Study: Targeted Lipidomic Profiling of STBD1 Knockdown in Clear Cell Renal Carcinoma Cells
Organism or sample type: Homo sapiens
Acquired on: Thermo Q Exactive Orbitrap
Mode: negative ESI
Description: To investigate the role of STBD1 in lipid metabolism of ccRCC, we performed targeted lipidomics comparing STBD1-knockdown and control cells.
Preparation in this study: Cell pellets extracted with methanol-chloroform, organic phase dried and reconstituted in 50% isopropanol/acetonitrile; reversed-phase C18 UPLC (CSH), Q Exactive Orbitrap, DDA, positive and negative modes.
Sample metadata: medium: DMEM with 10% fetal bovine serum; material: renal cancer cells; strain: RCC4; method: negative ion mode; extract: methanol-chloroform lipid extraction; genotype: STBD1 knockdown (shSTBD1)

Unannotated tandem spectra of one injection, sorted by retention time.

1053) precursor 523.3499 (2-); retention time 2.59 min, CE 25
97.479[100]
97.817[32]
126.034[33]
131.927[33]
136.198[37]
137.496[28]
160.147[33]
179.604[33]
314.798[38]
358.914[38]
392.990[33]
432.096[37]
449.491[34]
450.883[39]

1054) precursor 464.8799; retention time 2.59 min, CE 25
94.928[69]
97.479[100]
192.928[68]
228.756[62]
314.432[68]

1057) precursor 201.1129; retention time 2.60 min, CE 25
75.007[14]
75.107[7]
77.047[8]
97.028[11]
99.925[79]
101.972[7]
116.928[10]
139.075[11]
139.112[27]
201.113[100]

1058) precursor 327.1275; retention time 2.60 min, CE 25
99.924[10]
100.932[6]
115.919[10]
116.927[39]
146.937[4]
192.149[3]
283.137[5]
315.127[7]
327.127[100]

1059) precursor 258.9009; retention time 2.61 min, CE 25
97.476[6]
99.924[20]
146.938[10]
200.858[100]

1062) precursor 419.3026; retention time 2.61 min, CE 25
77.198[39]
97.477[100]
147.309[35]
169.919[37]
201.973[39]
307.240[39]

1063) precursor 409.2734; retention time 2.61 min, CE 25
79.532[100]
94.661[79]
97.481[96]
108.796[87]
110.115[85]
378.793[82]

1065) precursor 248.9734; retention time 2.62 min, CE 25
112.985[1]
248.973[100]

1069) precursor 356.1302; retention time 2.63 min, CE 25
99.924[51]
115.919[43]
116.927[35]
166.856[17]
166.901[17]
312.139[25]
319.284[15]
330.151[100]
356.130[26]

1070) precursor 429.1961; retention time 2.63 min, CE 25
99.924[35]
100.925[29]
115.919[86]
116.927[84]
123.910[29]
172.954[100]

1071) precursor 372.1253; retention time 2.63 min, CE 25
92.128[61]
99.924[100]
115.919[73]
217.257[74]
297.780[60]
327.131[77]
360.371[65]

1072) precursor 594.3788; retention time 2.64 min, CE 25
309.280[100]
379.299[53]
385.842[54]
534.358[66]

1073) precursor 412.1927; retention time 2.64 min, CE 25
99.924[58]
146.859[19]
155.951[44]
335.958[26]
412.192[100]

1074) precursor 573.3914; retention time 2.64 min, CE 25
123.932[43]
179.163[45]
288.293[100]
366.683[49]
513.365[53]

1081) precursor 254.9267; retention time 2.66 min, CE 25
78.957[17]
186.940[100]

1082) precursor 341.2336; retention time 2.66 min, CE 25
100.932[21]
115.919[70]
158.975[44]
222.840[100]
271.325[17]
297.243[56]
341.233[19]

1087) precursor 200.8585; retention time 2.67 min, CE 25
75.007[4]
97.028[4]
99.924[26]
139.112[8]
143.107[3]
157.087[3]
183.102[6]
200.859[100]

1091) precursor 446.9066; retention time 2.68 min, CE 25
109.051[22]
143.018[22]
174.955[100]
223.069[20]
242.944[30]
257.253[21]

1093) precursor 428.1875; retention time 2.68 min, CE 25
84.811[24]
85.070[23]
99.924[100]
162.185[22]
253.559[27]

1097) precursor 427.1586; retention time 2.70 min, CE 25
96.947[71]
99.924[79]
115.920[89]
182.028[100]
206.101[85]

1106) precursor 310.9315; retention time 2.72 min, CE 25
145.916[7]
146.961[12]
174.955[100]

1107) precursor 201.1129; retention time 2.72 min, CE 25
75.006[8]
78.038[7]
99.925[54]
115.919[8]
127.162[7]
139.112[27]
157.086[9]
201.113[100]

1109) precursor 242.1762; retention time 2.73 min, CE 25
143.909[17]
146.960[28]
174.955[91]
181.162[16]
188.790[16]
189.218[16]
242.176[100]

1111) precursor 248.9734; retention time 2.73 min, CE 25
112.984[1]
248.973[100]

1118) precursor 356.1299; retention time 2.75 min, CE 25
78.910[52]
97.478[74]
99.924[100]
203.591[47]
257.587[42]

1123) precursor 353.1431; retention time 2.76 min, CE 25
99.924[15]
115.920[14]
116.927[50]
341.141[9]
353.143[100]

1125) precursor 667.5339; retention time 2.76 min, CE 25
111.892[4]
128.096[4]
166.832[5]
232.020[4]
255.233[100]
256.234[6]
268.012[5]
667.537[22]

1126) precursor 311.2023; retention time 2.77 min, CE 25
146.959[8]
149.096[14]
174.955[100]
311.198[60]

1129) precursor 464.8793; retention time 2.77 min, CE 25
99.862[100]
130.132[81]
244.948[81]
315.245[84]

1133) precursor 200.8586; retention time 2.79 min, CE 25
91.868[3]
97.027[4]
99.924[19]
139.112[9]
157.087[5]
183.103[9]
186.787[3]
200.859[100]

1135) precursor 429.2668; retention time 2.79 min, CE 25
100.932[28]
115.919[100]
172.954[15]
175.808[6]
188.921[6]
199.061[5]
255.232[10]

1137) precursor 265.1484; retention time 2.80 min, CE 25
94.562[8]
96.958[9]
143.741[9]
152.265[8]
196.958[9]
198.277[9]
208.482[9]
258.679[9]
265.148[100]

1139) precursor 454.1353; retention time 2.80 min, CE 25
76.995[12]
151.198[11]
196.128[11]
283.066[12]
381.105[100]
428.088[11]

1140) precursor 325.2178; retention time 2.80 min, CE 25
79.090[17]
82.929[15]
124.088[15]
325.218[100]

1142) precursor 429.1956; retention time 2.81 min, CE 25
100.932[23]
115.919[100]
172.954[11]
255.233[14]
358.658[6]
429.196[11]

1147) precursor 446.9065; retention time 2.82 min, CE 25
151.145[17]
174.955[100]
242.944[47]
271.235[20]
398.251[20]

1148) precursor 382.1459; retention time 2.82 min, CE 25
115.920[36]
123.913[25]
136.971[26]
153.809[22]
163.943[22]
320.144[32]
356.166[100]

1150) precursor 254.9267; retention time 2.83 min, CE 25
78.957[11]
186.940[100]

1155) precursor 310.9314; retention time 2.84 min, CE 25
174.955[100]
250.716[7]
257.159[7]

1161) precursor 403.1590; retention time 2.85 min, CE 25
99.924[70]
116.927[86]
131.155[42]
265.311[39]
399.129[50]
403.159[100]

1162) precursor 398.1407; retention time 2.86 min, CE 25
97.478[67]
99.924[100]
104.585[39]
114.630[35]
115.920[33]
156.537[31]

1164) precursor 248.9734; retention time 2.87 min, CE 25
112.984[1]
248.973[100]

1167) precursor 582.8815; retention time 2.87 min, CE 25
167.076[71]
174.956[100]
190.242[78]
268.805[71]
408.247[80]
417.464[79]
495.016[77]

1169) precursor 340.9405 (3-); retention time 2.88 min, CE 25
97.475[21]
97.480[38]
111.890[21]
115.919[39]
158.975[60]
185.869[20]
222.841[100]
276.729[16]
297.244[98]
465.105[24]

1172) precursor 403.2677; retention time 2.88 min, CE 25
88.874[40]
90.970[46]
99.924[100]
115.919[60]
165.073[42]

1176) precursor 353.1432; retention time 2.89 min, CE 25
91.008[9]
99.924[11]
116.927[42]
120.864[8]
169.985[9]
353.142[100]

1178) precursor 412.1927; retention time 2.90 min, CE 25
82.886[20]
155.951[43]
158.054[22]
223.207[20]
308.097[22]
387.074[19]
412.194[100]

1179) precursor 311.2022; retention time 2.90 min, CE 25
150.960[7]
174.955[100]
209.928[8]
261.832[8]

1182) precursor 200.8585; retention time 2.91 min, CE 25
75.007[4]
99.924[22]
133.027[3]
139.112[9]
180.073[3]
183.102[6]
200.859[100]

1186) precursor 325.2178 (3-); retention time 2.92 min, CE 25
97.480[26]
101.801[14]
112.689[15]
142.199[12]
159.852[15]
174.955[15]
183.754[12]
325.218[100]
749.455[14]
805.570[16]

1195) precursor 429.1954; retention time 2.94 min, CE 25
76.896[37]
83.102[26]
99.924[93]
100.932[49]
115.919[100]
116.928[71]
129.002[33]
186.774[38]
214.152[39]

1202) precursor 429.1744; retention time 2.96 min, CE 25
99.924[100]
115.919[65]
116.927[61]
141.058[25]
219.995[28]
231.899[27]
250.100[25]
429.175[65]

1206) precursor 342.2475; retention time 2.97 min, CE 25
81.629[23]
97.478[100]
98.331[27]
109.862[23]
179.519[24]
208.870[28]
241.284[26]
301.640[28]

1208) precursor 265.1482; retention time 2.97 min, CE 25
146.164[11]
178.833[12]
210.901[10]
265.148[100]

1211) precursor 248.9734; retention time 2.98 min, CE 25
112.984[1]
248.973[100]

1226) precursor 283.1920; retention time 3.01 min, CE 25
106.946[41]
213.020[34]
279.866[45]
283.193[100]

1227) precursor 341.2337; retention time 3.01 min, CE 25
75.007[27]
115.919[78]
126.035[18]
158.975[70]
194.136[18]
222.841[100]
297.244[40]

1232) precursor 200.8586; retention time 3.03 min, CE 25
75.007[5]
86.986[3]
97.028[6]
99.924[19]
101.904[4]
112.939[3]
139.112[14]
157.086[5]
157.122[5]
181.973[3]
183.102[7]
200.859[100]

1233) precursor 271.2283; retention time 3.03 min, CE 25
78.949[13]
156.168[12]
203.906[15]
271.228[100]

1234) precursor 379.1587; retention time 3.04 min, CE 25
81.976[6]
96.092[6]
99.925[30]
115.919[11]
116.927[35]
151.001[5]
174.955[100]
242.943[16]
375.130[6]
379.158[100]

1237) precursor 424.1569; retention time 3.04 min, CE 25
77.382[88]
99.924[86]
144.391[98]
209.332[100]

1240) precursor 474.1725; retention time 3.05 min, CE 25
97.479[100]
437.438[70]

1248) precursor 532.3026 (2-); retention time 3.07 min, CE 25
84.159[10]
84.281[10]
97.479[22]
102.294[11]
379.810[11]
464.314[100]
820.930[12]

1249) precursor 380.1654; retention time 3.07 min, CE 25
99.866[12]
99.924[100]
116.927[23]
247.114[10]
380.161[73]

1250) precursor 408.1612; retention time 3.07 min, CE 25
84.192[99]
122.538[100]
123.974[85]
139.704[94]
167.594[98]
182.782[90]
222.297[90]

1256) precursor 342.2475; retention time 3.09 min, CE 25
91.907[22]
92.730[21]
97.474[25]
97.480[100]
122.348[25]
122.545[24]
253.185[26]
311.271[29]

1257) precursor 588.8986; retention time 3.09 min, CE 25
97.480[100]
111.457[38]
183.258[39]
200.387[37]
233.288[37]

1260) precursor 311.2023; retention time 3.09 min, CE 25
174.955[100]
180.059[7]
286.085[7]

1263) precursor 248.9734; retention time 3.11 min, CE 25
112.984[1]
248.973[100]

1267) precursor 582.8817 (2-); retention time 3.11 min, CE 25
83.292[81]
88.256[87]
204.803[88]
255.514[100]
516.275[89]
643.916[94]
766.189[96]

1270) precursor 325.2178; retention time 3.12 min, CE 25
86.728[21]
97.477[22]
97.666[20]
131.945[18]
137.415[19]
325.218[100]

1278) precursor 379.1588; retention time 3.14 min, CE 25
99.924[10]
105.887[6]
116.927[16]
168.792[7]
174.955[100]
242.943[13]
281.057[7]
379.158[43]

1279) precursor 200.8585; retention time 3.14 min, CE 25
99.924[18]
111.116[4]
118.103[4]
139.112[17]
155.144[5]
157.087[7]
200.859[100]

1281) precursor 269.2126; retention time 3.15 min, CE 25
181.051[8]
269.212[100]

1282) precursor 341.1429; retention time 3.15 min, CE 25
75.007[18]
95.116[11]
99.924[16]
115.919[31]
116.927[29]
127.836[11]
130.040[11]
158.975[31]
222.840[49]
297.244[39]
341.143[100]

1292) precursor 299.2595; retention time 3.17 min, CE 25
81.966[31]
83.564[32]
85.812[30]
86.177[32]
97.479[55]
146.181[35]
146.230[33]
209.665[35]
299.259[100]

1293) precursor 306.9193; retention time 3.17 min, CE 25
102.955[100]
104.528[22]
128.343[19]
163.818[19]
230.483[19]

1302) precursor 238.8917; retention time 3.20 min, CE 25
88.071[16]
102.955[69]
118.107[15]
192.850[18]
195.138[27]
196.785[14]
238.892[100]

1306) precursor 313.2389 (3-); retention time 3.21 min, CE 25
75.007[81]
77.902[25]
86.018[24]
97.479[43]
99.230[27]
177.624[26]
210.748[25]
244.897[48]
248.973[32]
313.239[100]
370.948[25]
702.805[28]

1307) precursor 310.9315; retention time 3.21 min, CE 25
90.767[6]
97.291[6]
97.480[18]
107.216[6]
146.445[7]
146.960[9]
174.955[100]
212.610[6]

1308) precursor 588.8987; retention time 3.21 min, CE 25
97.480[100]
112.984[80]
201.697[45]
242.366[50]
250.746[45]
442.654[47]

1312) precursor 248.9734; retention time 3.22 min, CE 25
112.984[1]
248.973[100]

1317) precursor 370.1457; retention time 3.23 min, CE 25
91.008[23]
97.478[100]
100.978[22]
106.545[22]
116.927[25]

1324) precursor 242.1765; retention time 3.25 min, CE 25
113.925[15]
146.960[15]
174.955[82]
174.976[12]
226.956[14]
231.734[13]
242.176[100]

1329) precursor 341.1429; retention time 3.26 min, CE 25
99.924[11]
100.932[10]
115.919[27]
116.927[37]
158.975[14]
179.784[10]
222.841[35]
297.244[40]
329.147[12]
341.143[100]

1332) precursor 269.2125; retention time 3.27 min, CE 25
106.147[8]
200.880[9]
269.212[100]

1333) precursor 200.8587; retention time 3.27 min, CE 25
75.007[6]
99.924[20]
139.076[6]
139.112[23]
141.935[5]
156.894[9]
157.086[7]
175.904[5]
183.102[10]
200.859[100]

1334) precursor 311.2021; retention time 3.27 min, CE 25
146.960[8]
174.955[100]
177.122[7]
282.882[9]

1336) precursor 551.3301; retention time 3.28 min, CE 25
101.946[100]
168.069[84]
369.011[86]
525.545[86]

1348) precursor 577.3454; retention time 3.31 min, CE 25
97.480[100]
222.861[27]
277.123[77]
304.916[46]
413.614[30]

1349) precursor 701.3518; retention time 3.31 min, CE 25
100.932[30]
115.919[89]
116.054[22]
147.018[21]
158.975[100]
568.180[26]
